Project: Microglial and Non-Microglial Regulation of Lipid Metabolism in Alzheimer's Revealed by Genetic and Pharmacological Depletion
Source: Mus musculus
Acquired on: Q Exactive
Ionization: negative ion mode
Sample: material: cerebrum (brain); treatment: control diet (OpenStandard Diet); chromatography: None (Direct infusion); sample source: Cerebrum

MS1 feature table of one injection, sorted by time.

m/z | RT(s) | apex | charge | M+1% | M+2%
700.537 | 183 | 4.5e4 | - | - | -
679.358 | 183 | 4.4e4 | - | - | -
649.360 | 183 | 4.3e4 | - | - | -
566.968 | 183 | 4.3e4 | - | - | -
695.476 | 183 | 4.3e4 | - | - | -
735.454 | 183 | 4.3e4 | - | - | -
806.529 | 183 | 4.1e4 | - | - | -
864.566 | 183 | 3.9e4 | - | - | -
571.381 | 183 | 3.8e4 | - | - | -
858.774 | 183 | 3.6e4 | - | - | -
785.551 | 183 | 3.6e4 | - | - | -
646.952 | 183 | 3.2e4 | - | - | -
710.431 | 184 | 8.8e4 | 1 | 52 | -
859.426 | 184 | 8.7e4 | - | - | -
767.935 | 184 | 7.5e4 | - | - | -
814.558 | 184 | 7.5e4 | - | - | -
761.898 | 184 | 7.1e4 | - | - | -
559.455 | 184 | 6.6e4 | - | - | -
942.421 | 184 | 5.5e4 | - | - | -
807.932 | 184 | 5.2e4 | - | - | -
702.963 | 184 | 4.6e4 | - | - | -
721.335 | 184 | 4.6e4 | - | - | -
615.407 | 184 | 4.4e4 | - | - | -
577.261 | 184 | 4.3e4 | - | - | -
579.276 | 184 | 4.0e4 | - | - | -
727.545 | 184 | 3.5e4 | - | - | -
602.426 | 184 | 3.3e4 | - | - | -
678.463 | 184 | 3.2e4 | - | - | -
942.806 | 184 | 3.0e4 | - | - | -
753.850 | 185 | 9.5e4 | - | - | -
774.936 | 185 | 9.2e4 | - | - | -
600.944 | 185 | 8.8e4 | - | - | -
694.954 | 185 | 8.2e4 | - | - | -
988.841 | 185 | 8.1e4 | - | - | -
990.922 | 185 | 7.8e4 | - | - | -
888.848 | 185 | 7.2e4 | - | - | -
812.541 | 185 | 7.0e4 | - | - | -
759.433 | 185 | 6.0e4 | - | - | -
760.440 | 185 | 6.0e4 | - | - | -
756.471 | 185 | 5.9e4 | - | - | -
958.767 | 185 | 5.9e4 | - | - | -
627.450 | 185 | 5.8e4 | - | - | -
974.829 | 185 | 5.6e4 | - | - | -
678.906 | 185 | 5.1e4 | - | - | -
940.925 | 185 | 4.6e4 | - | - | -
795.442 | 185 | 4.0e4 | - | - | -
928.889 | 185 | 4.0e4 | - | - | -
664.346 | 185 | 4.0e4 | - | - | -
962.971 | 185 | 3.4e4 | - | - | -
959.421 | 185 | 9.8e4 | - | - | -
568.437 | 185 | 7.4e4 | - | - | -
926.424 | 185 | 6.5e4 | - | - | -
722.512 | 185 | 4.8e4 | - | - | -
796.986 | 185 | 4.4e4 | - | - | -
909.424 | 186 | 7.6e4 | - | - | -
681.510 | 186 | 3.5e4 | - | - | -
966.110 | 186 | 5.5e4 | - | - | -
944.884 | 186 | 5.5e4 | - | - | -
613.090 | 186 | 4.6e4 | - | - | -
792.437 | 186 | 4.5e4 | - | - | -
783.930 | 186 | 3.8e4 | - | - | -
567.509 | 186 | 3.8e4 | - | - | -
925.425 | 186 | 3.6e4 | - | - | -
727.947 | 186 | 3.2e4 | - | - | -
989.087 | 186 | 3.0e4 | - | - | -
688.390 | 187 | 9.8e4 | - | - | -
870.944 | 187 | 9.8e4 | - | - | -
924.924 | 187 | 8.4e4 | - | - | -
700.937 | 187 | 8.4e4 | - | - | -
588.954 | 187 | 4.6e4 | - | - | -
910.936 | 187 | 4.2e4 | - | - | -
803.392 | 187 | 3.4e4 | - | - | -
824.934 | 187 | 9.3e4 | - | - | -
710.949 | 187 | 8.8e4 | - | - | -
748.522 | 187 | 7.9e4 | - | - | -
786.391 | 187 | 7.6e4 | - | - | -
843.432 | 187 | 7.6e4 | - | - | -
772.526 | 187 | 7.3e4 | - | - | -
590.440 | 187 | 6.6e4 | - | - | -
663.949 | 187 | 6.6e4 | - | - | -
810.942 | 187 | 6.1e4 | - | - | -
628.909 | 187 | 5.9e4 | - | - | -
614.463 | 187 | 5.7e4 | - | - | -
585.396 | 187 | 5.7e4 | - | - | -
870.670 | 187 | 5.4e4 | - | - | -
581.513 | 187 | 5.2e4 | - | - | -
605.292 | 187 | 5.2e4 | - | - | -
943.538 | 187 | 5.0e4 | - | - | -
555.440 | 187 | 5.0e4 | - | - | -
842.432 | 187 | 4.8e4 | - | - | -
822.926 | 187 | 4.8e4 | - | - | -
578.912 | 187 | 4.7e4 | - | - | -
559.250 | 187 | 4.4e4 | - | - | -
943.425 | 187 | 4.3e4 | - | - | -
758.531 | 187 | 4.2e4 | - | - | -
653.299 | 187 | 4.2e4 | - | - | -
594.463 | 187 | 4.1e4 | - | - | -
550.948 | 187 | 4.1e4 | - | - | -
683.937 | 187 | 4.0e4 | - | - | -
860.433 | 187 | 3.7e4 | - | - | -
887.476 | 188 | 1.0e5 | - | - | -
717.939 | 188 | 8.6e4 | - | - | -
652.137 | 188 | 8.3e4 | - | - | -
613.952 | 188 | 8.2e4 | - | - | -
825.545 | 188 | 8.1e4 | - | - | -
834.947 | 188 | 7.8e4 | - | - | -
874.928 | 188 | 7.7e4 | - | - | -
993.925 | 188 | 6.8e4 | - | - | -
585.487 | 188 | 5.9e4 | - | - | -
642.448 | 188 | 5.8e4 | - | - | -
812.538 | 188 | 5.7e4 | - | - | -
674.395 | 188 | 5.5e4 | - | - | -
618.447 | 188 | 5.1e4 | - | - | -
572.959 | 188 | 5.0e4 | - | - | -
732.479 | 188 | 4.5e4 | - | - | -
809.551 | 188 | 4.4e4 | - | - | -
924.765 | 188 | 4.3e4 | - | - | -
746.486 | 188 | 4.1e4 | - | - | -
653.961 | 188 | 4.1e4 | - | - | -
867.929 | 188 | 3.8e4 | - | - | -
918.945 | 188 | 3.5e4 | - | - | -
707.939 | 188 | 2.8e4 | - | - | -
794.948 | 188 | 2.7e4 | - | - | -
907.925 | 188 | 7.4e4 | - | - | -
742.442 | 188 | 5.6e4 | - | - | -
750.498 | 188 | 4.9e4 | 2 | 111 | -
601.446 | 188 | 4.4e4 | - | - | -
961.885 | 188 | 4.3e4 | - | - | -
775.437 | 188 | 4.1e4 | - | - | -
972.915 | 188 | 3.9e4 | - | - | -
802.558 | 188 | 3.9e4 | - | - | -
833.928 | 188 | 3.7e4 | - | - | -
669.456 | 188 | 3.4e4 | - | - | -
608.451 | 189 | 7.3e4 | - | - | -
780.948 | 189 | 6.6e4 | - | - | -
601.297 | 189 | 6.3e4 | - | - | -
677.446 | 189 | 4.2e4 | - | - | -
753.954 | 189 | 4.1e4 | - | - | -
743.941 | 189 | 3.4e4 | - | - | -
776.558 | 189 | 3.3e4 | - | - | -
876.428 | 189 | 9.7e4 | 2 | 82 | -
634.946 | 189 | 8.9e4 | - | - | -
922.919 | 189 | 5.6e4 | - | - | -
617.355 | 189 | 4.5e4 | - | - | -
688.947 | 189 | 4.4e4 | - | - | -
710.372 | 189 | 3.8e4 | - | - | -
974.916 | 190 | 6.8e4 | - | - | -
659.449 | 190 | 6.1e4 | - | - | -
761.949 | 190 | 3.4e4 | - | - | -
944.822 | 190 | 3.3e4 | - | - | -
716.521 | 190 | 3.1e4 | - | - | -
596.955 | 190 | 2.7e4 | - | - | -
800.930 | 190 | 4.5e4 | - | - | -
736.985 | 190 | 3.9e4 | - | - | -
919.940 | 190 | 2.6e4 | - | - | -
710.444 | 191 | 8.1e4 | - | - | -
584.812 | 191 | 4.2e4 | - | - | -
785.700 | 191 | 3.6e4 | - | - | -
693.386 | 191 | 3.4e4 | - | - | -
744.951 | 191 | 2.6e4 | - | - | -
803.392 | 192 | 2.2e4 | - | - | -
804.515 | 193 | 8.9e4 | - | - | -
726.541 | 193 | 8.3e4 | - | - | -
623.469 | 193 | 7.7e4 | - | - | -
625.449 | 193 | 6.7e4 | - | - | -
763.942 | 193 | 6.1e4 | - | - | -
892.425 | 193 | 6.1e4 | - | - | -
959.922 | 193 | 5.7e4 | - | - | -
739.001 | 193 | 4.9e4 | - | - | -
629.422 | 193 | 4.7e4 | - | - | -
809.515 | 193 | 4.5e4 | - | - | -
739.379 | 193 | 4.4e4 | - | - | -
761.899 | 193 | 4.3e4 | - | - | -
557.308 | 193 | 4.3e4 | - | - | -
704.958 | 193 | 4.2e4 | - | - | -
894.888 | 193 | 4.2e4 | - | - | -
808.568 | 193 | 4.1e4 | - | - | -
720.954 | 193 | 3.8e4 | - | - | -
817.933 | 193 | 3.8e4 | - | - | -
571.381 | 193 | 3.6e4 | - | - | -
730.546 | 193 | 3.4e4 | - | - | -
768.529 | 193 | 3.3e4 | - | - | -
672.878 | 193 | 3.2e4 | - | - | -
645.910 | 194 | 4.3e4 | - | - | -
653.962 | 194 | 2.6e4 | - | - | -
761.491 | 195 | 4.4e4 | - | - | -
905.619 | 195 | 3.4e4 | - | - | -
720.516 | 195 | 3.4e4 | - | - | -
643.947 | 195 | 3.0e4 | - | - | -
776.434 | 196 | 1.0e5 | - | - | -
936.935 | 196 | 8.6e4 | - | - | -
909.927 | 196 | 6.1e4 | 1 | 68 | -
684.942 | 196 | 5.2e4 | - | - | -
601.360 | 196 | 5.0e4 | - | - | -
792.437 | 196 | 4.7e4 | - | - | -
563.502 | 196 | 3.9e4 | - | - | -
588.954 | 196 | 3.4e4 | - | - | -
567.509 | 196 | 3.3e4 | - | - | -
813.732 | 196 | 3.3e4 | - | - | -
711.902 | 196 | 3.2e4 | - | - | -
